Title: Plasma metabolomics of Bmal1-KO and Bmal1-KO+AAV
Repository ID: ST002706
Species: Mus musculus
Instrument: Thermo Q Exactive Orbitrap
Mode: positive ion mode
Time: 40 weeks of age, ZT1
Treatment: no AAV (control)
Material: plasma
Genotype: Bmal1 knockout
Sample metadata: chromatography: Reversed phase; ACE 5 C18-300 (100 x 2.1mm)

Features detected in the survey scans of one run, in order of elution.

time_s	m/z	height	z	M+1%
467	146.091	5.3e5	-	-
467	173.079	3.1e5	-	-
467	252.080	3.1e5	-	-
467	81.521	3.1e5	-	-
467	153.054	1.9e5	-	-
467	117.057	9.7e5	1	9
467	125.986	7.6e5	-	-
467	264.142	5.3e5	-	-
467	167.012	4.4e5	-	-
467	75.030	3.8e5	-	-
467	249.060	3.7e5	-	-
467	172.072	1.8e5	-	-
467	203.082	1.8e5	-	-
467	163.094	7.3e5	-	-
467	170.060	5.5e5	-	-
467	74.024	4.6e5	-	-
467	224.110	4.5e5	-	-
467	151.035	3.1e5	-	-
467	117.066	2.2e5	-	-
467	245.050	1.8e5	-	-
467	161.104	1.8e5	-	-
467	240.105	1.7e5	-	-
467	222.094	1.2e5	-	-
468	143.072	6.1e5	1	12
468	115.053	4.4e5	-	-
468	142.065	2.5e5	-	-
468	234.132	2.3e5	-	-
468	349.172	2.2e5	-	-
468	204.090	1.7e5	-	-
468	231.112	1.5e5	-	-
468	221.092	4.3e5	-	-
468	145.084	3.2e5	-	-
468	205.598	2.3e5	-	-
468	237.085	2.1e5	-	-
468	431.167	1.8e5	-	-
468	148.069	2.1e5	-	-
468	224.128	1.7e5	-	-
468	160.076	7.0e5	-	-
468	70.013	2.7e5	-	-
468	148.103	1.3e5	-	-
468	231.170	6.5e5	1	15
468	434.186	3.2e5	-	-
468	75.030	2.1e5	-	-
468	232.116	1.8e5	-	-
469	119.090	2.9e5	-	-
469	162.998	1.4e5	-	-
469	248.095	4.0e5	-	-
469	371.104	2.5e5	-	-
469	89.507	1.1e5	-	-
469	123.040	1.4e5	-	-
469	98.512	7.5e5	-	-
470	120.044	1.5e5	-	-
470	215.125	1.0e5	-	-
470	189.148	1.4e5	1	12
470	91.028	1.3e5	-	-
470	358.206	1.0e5	-	-
470	257.146	1.3e5	-	-
470	316.174	1.1e5	1	20
471	88.076	4.3e5	-	-
471	171.993	4.7e5	-	-
471	295.164	1.0e5	1	17
472	264.142	1.7e5	1	19
473	88.024	2.8e5	-	-
473	122.547	2.4e5	-	-
473	388.253	4.8e5	1	17
473	371.227	1.1e5	1	22
474	158.154	1.2e5	-	-
475	122.547	1.4e5	-	-
475	286.164	1.1e5	1	15
475	410.104	3.9e5	1	18
475	125.023	1.3e5	-	-
477	104.107	8.6e5	-	-
477	82.538	8.4e5	-	-
477	156.042	7.7e5	-	-
477	120.081	2.9e5	-	-
477	232.154	1.8e5	-	-
477	263.138	2.4e5	1	17
477	200.164	2.4e5	1	12
478	254.102	2.2e5	1	11
479	185.080	3.4e5	1	10
482	316.175	2.5e5	1	15
483	338.086	4.1e5	1	18
483	432.279	3.3e5	1	21
483	143.070	2.7e5	1	7
483	125.060	2.6e5	1	6
483	189.148	1.9e5	1	12
483	229.100	1.5e5	-	-
484	185.128	1.5e5	-	-
484	122.547	5.9e5	-	-
484	180.070	2.3e5	2	16
484	168.562	2.0e5	2	13
484	95.044	1.7e5	-	-
484	102.536	1.5e5	-	-
484	94.546	1.1e5	-	-
484	197.100	1.6e5	-	-
485	127.112	5.4e5	1	8
485	211.130	1.6e5	-	-
485	374.223	1.1e5	2	38
486	261.086	3.4e5	1	14
486	264.105	3.1e5	1	15
486	190.083	1.5e5	-	-
486	208.060	4.3e5	1	11
486	186.148	1.8e5	1	10
486	173.153	1.1e5	-	-
487	230.041	1.2e5	-	-
487	148.033	2.0e5	-	-
487	208.044	4.8e5	2	21
488	155.012	4.7e5	-	-
488	199.038	3.2e5	2	19
488	293.044	3.1e5	1	14
488	359.123	2.6e5	1	18
488	225.123	1.9e5	-	-
488	320.008	1.7e5	-	-
488	591.092	1.6e5	-	-
488	560.150	1.4e5	1	52
488	381.090	1.3e5	-	-
488	196.039	6.0e5	1	8
488	397.070	4.2e5	1	18
488	134.060	4.0e5	1	5
488	219.552	3.9e5	2	29
488	425.068	3.6e5	1	24
488	192.105	3.4e5	-	-
488	150.536	3.4e5	-	-
488	152.071	2.7e5	-	-
488	171.138	2.6e5	-	-
488	383.080	2.1e5	-	-
488	95.049	2.0e5	-	-
488	263.060	2.0e5	-	-
488	412.033	1.8e5	-	-
488	139.029	1.1e5	-	-
488	576.127	4.2e5	1	36
488	218.021	3.5e5	-	-
488	173.023	3.0e5	-	-
488	175.078	2.1e5	-	-
488	413.042	2.0e5	1	19
488	288.567	1.7e5	2	58
488	240.003	1.5e5	-	-
488	327.139	1.2e5	-	-
488	159.541	3.8e5	-	-
488	88.076	3.5e5	-	-
488	142.547	3.4e5	-	-
488	292.013	1.9e5	1	23
488	275.011	1.2e5	-	-
488	171.049	1.1e5	-	-
489	226.143	4.3e5	1	16
489	259.038	1.4e5	-	-
489	114.128	9.3e5	1	9
489	263.102	2.5e5	-	-
489	81.521	1.6e5	-	-
490	246.022	7.7e5	1	9
490	79.018	2.4e5	-	-
490	158.027	2.0e5	-	-
491	476.306	2.1e5	1	27
491	130.032	1.3e5	-	-
491	172.097	5.7e5	1	8
491	377.144	2.8e5	1	19
491	81.521	2.0e5	-	-
493	263.102	1.1e5	-	-
493	274.164	3.4e5	1	13
493	275.105	2.2e5	1	13
493	269.008	1.2e5	-	-
494	264.053	1.5e5	1	12
494	134.060	9.7e5	1	9
495	174.112	3.4e5	1	9
495	128.107	3.1e5	1	8
495	131.052	1.2e5	-	-
495	263.138	2.9e5	1	15
495	245.185	1.3e5	-	-
496	226.143	4.3e5	1	13
497	122.547	1.8e5	-	-
497	264.105	9.6e5	1	17
497	188.070	6.2e5	1	12
497	190.083	4.4e5	1	14
497	133.052	2.5e5	-	-
497	145.076	1.4e5	1	16
497	257.980	1.3e5	-	-
497	144.080	5.5e5	1	11
497	146.093	3.3e5	1	10
497	132.044	2.8e5	1	10
497	340.102	1.9e5	1	16
497	215.081	1.4e5	1	15
497	211.130	1.3e5	1	11
497	88.024	2.3e5	-	-
497	268.151	1.5e5	1	12
498	520.332	1.2e5	1	24
499	306.136	1.2e5	1	14
500	460.217	1.1e5	1	29
501	122.547	4.3e5	-	-
501	318.167	3.3e5	3	51
501	319.138	1.2e5	1	14
501	167.106	6.1e5	1	10
501	203.127	2.8e5	-	-
501	185.117	2.7e5	1	11
501	149.096	1.7e5	1	10
501	121.101	1.2e5	1	11
501	216.122	1.1e5	-	-
501	225.109	2.6e5	1	13
502	276.126	2.0e5	1	14
502	149.023	3.2e5	-	-
502	169.086	2.2e5	-	-
